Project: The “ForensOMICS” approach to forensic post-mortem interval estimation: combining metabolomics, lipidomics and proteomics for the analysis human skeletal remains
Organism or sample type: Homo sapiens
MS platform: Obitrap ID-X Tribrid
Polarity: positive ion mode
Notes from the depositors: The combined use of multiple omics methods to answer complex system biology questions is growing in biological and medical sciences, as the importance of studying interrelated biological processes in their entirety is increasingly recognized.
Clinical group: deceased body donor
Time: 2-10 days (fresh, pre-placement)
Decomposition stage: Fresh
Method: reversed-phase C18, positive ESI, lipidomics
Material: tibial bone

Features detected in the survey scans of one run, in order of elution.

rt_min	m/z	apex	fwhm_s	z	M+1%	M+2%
1.29	638.9741	1.2e6	6	-	-	-
1.29	687.4332	1.2e6	6	1	22	-
1.29	771.0527	1.1e6	7	-	-	-
1.29	422.3855	1.1e6	6	-	-	-
1.29	717.5234	1.1e6	3	1	38	-
1.29	612.7623	1.0e6	6	-	-	-
1.29	651.1226	1.0e6	3	-	-	-
1.29	629.4711	1.0e6	3	-	-	-
1.29	993.7501	1.0e6	14	-	-	-
1.29	887.6110	9.9e5	6	1	55	-
1.29	837.0914	9.6e5	4	-	-	-
1.29	819.5119	9.3e5	3	2	72	-
1.29	621.3940	9.2e5	4	-	-	-
1.29	744.5847	9.1e5	16	-	-	-
1.29	554.3945	9.1e5	6	-	-	-
1.29	921.6923	9.1e5	3	-	-	-
1.29	757.0372	9.0e5	4	-	-	-
1.29	493.6518	9.0e5	2	-	-	-
1.29	945.6523	8.9e5	4	-	-	-
1.29	909.6238	8.8e5	2	1	52	-
1.29	510.4376	8.7e5	5	-	-	-
1.29	466.4114	8.6e5	7	1	22	-
1.29	690.9978	8.4e5	16	-	-	-
1.29	585.4439	8.3e5	3	-	-	-
1.29	783.5637	8.3e5	3	2	51	-
1.29	797.4990	8.1e5	6	2	98	-
1.29	637.1160	7.9e5	14	-	-	-
1.29	641.7786	7.8e5	3	-	-	-
1.29	859.1049	7.8e5	3	-	-	-
1.29	773.6192	7.4e5	3	-	-	-
1.29	762.0520	7.3e5	3	-	-	-
1.29	680.8069	7.0e5	4	3	69	-
1.29	695.5118	6.8e5	11	-	-	-
1.44	778.5491	2.2e6	2	-	-	-
1.44	948.7207	1.7e6	17	1	64	-
1.44	1036.7732	1.6e6	7	1	60	26
1.44	992.7470	1.6e6	10	-	-	-
1.44	688.5220	1.5e6	6	-	-	-
1.44	1080.7993	1.5e6	7	1	52	30
1.44	1168.8520	1.3e6	7	-	-	-
1.44	964.7155	1.2e6	6	1	48	-
1.44	615.4878	1.2e6	7	1	23	-
1.44	732.5482	1.1e6	7	-	-	-
1.44	1052.7682	1.1e6	3	1	51	-
1.44	905.6977	1.0e6	14	1	24	-
1.44	673.4972	9.9e5	2	-	-	-
1.44	1008.7419	9.7e5	11	1	58	-
1.44	1125.8292	9.4e5	9	-	-	-
1.44	1140.8207	9.3e5	7	1	45	-
1.44	1096.7945	8.8e5	6	1	65	-
1.44	946.1542	8.5e5	5	-	-	-
1.44	1184.8472	7.6e5	4	-	-	-
1.44	513.4207	7.4e5	4	-	-	-
1.44	709.9486	7.0e5	12	-	-	-
1.44	888.1125	6.6e5	15	1	37	-
1.51	581.7031	7.3e5	7	-	-	-
1.52	1125.8270	8.1e5	2	-	-	-
1.52	552.3528	7.8e5	6	-	-	-
1.53	567.0282	8.4e5	6	3	84	-
1.54	596.7136	7.8e5	5	3	64	-
1.55	537.6775	1.2e6	5	3	88	-
1.55	552.6875	9.8e5	6	-	-	-
1.55	582.0383	7.4e5	4	-	-	-
1.55	478.9764	7.4e5	11	3	80	-
1.56	1080.7983	1.5e6	3	-	-	-
1.56	753.4726	1.4e6	6	2	57	-
1.56	687.4332	1.3e6	5	2	84	-
1.56	797.4988	1.3e6	4	2	49	-
1.56	775.4856	1.2e6	5	2	95	-
1.56	1124.8243	1.2e6	4	-	-	-
1.56	1169.8546	1.0e6	3	-	-	-
1.56	1096.7934	9.2e5	6	-	-	-
1.56	820.0139	8.8e5	4	-	-	-
1.56	493.6517	8.1e5	7	3	102	-
1.57	643.4072	1.4e6	6	2	74	-
1.57	599.3811	1.1e6	7	2	59	-
1.57	523.0021	1.0e6	10	3	80	-
1.57	731.4598	9.7e5	8	2	96	-
1.57	672.4105	8.1e5	4	2	60	-
1.58	709.4469	1.6e6	7	2	57	-
1.58	621.3942	1.2e6	6	2	55	-
1.58	665.4207	1.1e6	7	2	80	-
1.58	508.3268	8.6e5	7	3	87	-
1.58	650.3967	8.5e5	5	-	-	-
1.58	628.3837	7.1e5	6	-	-	-
1.59	694.4233	8.0e5	5	-	-	-
1.61	652.4129	1.7e6	4	-	-	-
1.61	696.4391	1.0e6	5	-	-	-
1.61	595.3235	8.7e5	3	-	-	-
1.61	630.3474	8.6e5	6	-	-	-
1.61	606.3703	8.0e5	6	-	-	-
1.61	740.4654	7.4e5	6	-	-	-
1.61	742.3877	7.4e5	6	-	-	-
1.61	511.3291	6.9e5	4	-	-	-
1.61	848.4646	6.7e5	3	-	-	-
1.62	564.3600	2.4e6	4	-	-	-
1.62	608.3863	1.8e6	5	-	-	-
1.62	722.3860	8.1e5	5	-	-	-
1.63	708.3713	7.6e5	4	-	-	-
1.63	663.3491	7.5e5	4	-	-	-
1.63	495.2579	7.3e5	5	-	-	-
1.63	566.2946	6.7e5	5	-	-	-
1.64	476.3079	3.9e6	5	1	28	-
1.64	520.3339	3.5e6	4	1	17	-
1.64	467.2626	8.8e5	6	-	-	-
1.64	692.3748	8.2e5	5	-	-	-
1.64	511.2519	6.5e5	5	-	-	-
1.65	580.3105	9.8e5	5	1	56	-
1.65	513.8433	8.5e5	4	-	-	-
1.65	371.2291	8.3e5	5	-	-	-
1.65	392.1926	7.5e5	5	-	-	-
1.65	440.2151	7.1e5	5	-	-	-
1.65	637.3685	6.6e5	3	-	-	-
1.66	432.2816	4.0e6	5	1	25	-
1.66	388.2557	3.2e6	7	1	25	-
1.66	393.2114	2.9e6	2	1	20	-
1.66	437.2372	2.8e6	2	1	28	-
1.66	481.2635	2.6e6	2	-	-	-
1.66	525.2891	2.4e6	2	1	22	-
1.66	569.3143	1.4e6	3	-	-	-
1.66	619.4404	1.2e6	5	-	-	-
1.66	575.4146	1.1e6	7	-	-	-
1.66	613.3403	1.0e6	5	-	-	-
1.66	376.1972	9.6e5	7	-	-	-
1.66	663.4669	8.5e5	5	-	-	-
1.66	382.2099	7.7e5	5	-	-	-
1.66	454.2311	7.5e5	5	-	-	-
1.66	517.2401	7.3e5	5	-	-	-
1.66	477.2453	7.3e5	4	-	-	-
1.66	424.2204	7.2e5	7	-	-	-
1.66	531.3882	7.1e5	12	-	-	-
1.66	608.3409	7.1e5	5	-	-	-
1.66	550.2992	6.7e5	5	-	-	-
1.66	525.2683	6.5e5	7	-	-	-
1.67	489.2450	1.2e6	5	-	-	-
1.67	412.2205	8.7e5	7	-	-	-
1.67	665.3654	7.7e5	6	-	-	-
1.67	519.2554	6.7e5	6	-	-	-
1.69	434.2025	1.1e6	6	-	-	-
1.69	503.2615	7.8e5	5	-	-	-
1.69	363.1653	7.4e5	5	-	-	-
1.69	533.2712	7.3e5	7	-	-	-
1.70	419.1916	1.5e6	6	-	-	-
1.70	397.2095	1.4e6	7	-	-	-
1.70	475.2658	7.3e5	7	-	-	-
1.70	476.2897	7.1e5	6	-	-	-
1.70	447.2344	6.6e5	8	-	-	-
1.70	395.1935	6.6e5	7	-	-	-
1.72	667.4153	7.6e5	5	1	43	-
1.72	630.3242	7.2e5	6	-	-	-
1.73	645.4022	9.0e5	5	2	85	-
1.73	432.2632	7.6e5	5	-	-	-
1.74	557.3490	2.3e6	5	2	47	-
1.74	377.1812	1.9e6	5	1	20	-
1.74	601.3753	1.8e6	4	2	63	-
1.74	383.2304	1.3e6	5	-	-	-
1.74	442.3028	8.6e5	3	-	-	-
1.74	353.1830	7.6e5	6	-	-	-
1.74	363.2020	7.0e5	5	-	-	-
1.75	535.3359	2.4e6	4	2	62	-
1.75	579.3623	2.4e6	4	2	51	-
1.75	355.1987	2.0e6	6	1	19	-
1.75	513.3231	1.5e6	7	2	63	-
1.75	491.3103	1.5e6	7	2	64	-
1.75	964.5850	1.4e6	4	1	52	-
1.75	623.3888	1.4e6	6	2	65	-
1.75	920.5585	1.4e6	7	1	73	-
1.75	405.2123	1.3e6	3	-	-	-
1.75	1052.6368	1.2e6	3	1	47	-
1.75	1008.6113	1.1e6	3	1	62	-
1.75	375.1654	9.5e5	6	-	-	-
1.75	487.3622	8.8e5	9	-	-	-
1.75	398.2765	8.2e5	3	-	-	-
1.75	1096.6628	7.9e5	3	1	48	-
1.75	403.1968	7.6e5	3	-	-	-
1.75	381.2147	6.8e5	5	-	-	-
1.76	469.2972	1.1e6	7	2	64	-
1.80	832.5065	2.3e6	7	1	53	15
1.80	1080.7987	1.4e6	4	-	-	-
1.80	675.4198	1.1e6	7	2	59	-
1.80	865.5974	8.3e5	5	-	-	-
1.80	719.4458	7.7e5	3	2	60	-
1.81	788.4801	2.6e6	5	1	44	15
1.81	744.4542	2.3e6	5	1	40	-
1.81	700.4280	1.9e6	5	1	44	-
1.81	876.5322	1.7e6	7	1	64	30
1.81	653.4070	1.5e6	6	2	75	-
1.81	1024.6214	1.4e6	3	1	48	-
1.81	656.4017	1.3e6	7	1	52	-
1.81	879.6127	1.2e6	3	-	-	-
1.81	1068.6471	1.1e6	3	1	79	30
1.81	683.0004	9.3e5	4	-	-	-
1.81	1112.6740	8.6e5	4	1	67	-
1.81	1125.8278	8.6e5	4	1	34	-
1.81	697.4329	7.8e5	9	2	80	-
1.81	949.7243	6.6e5	3	-	-	-
1.82	609.3805	2.0e6	6	2	79	-
1.82	587.3674	1.7e6	8	2	74	-
1.82	565.3542	1.7e6	8	2	71	-
1.82	631.3937	1.6e6	6	2	80	-
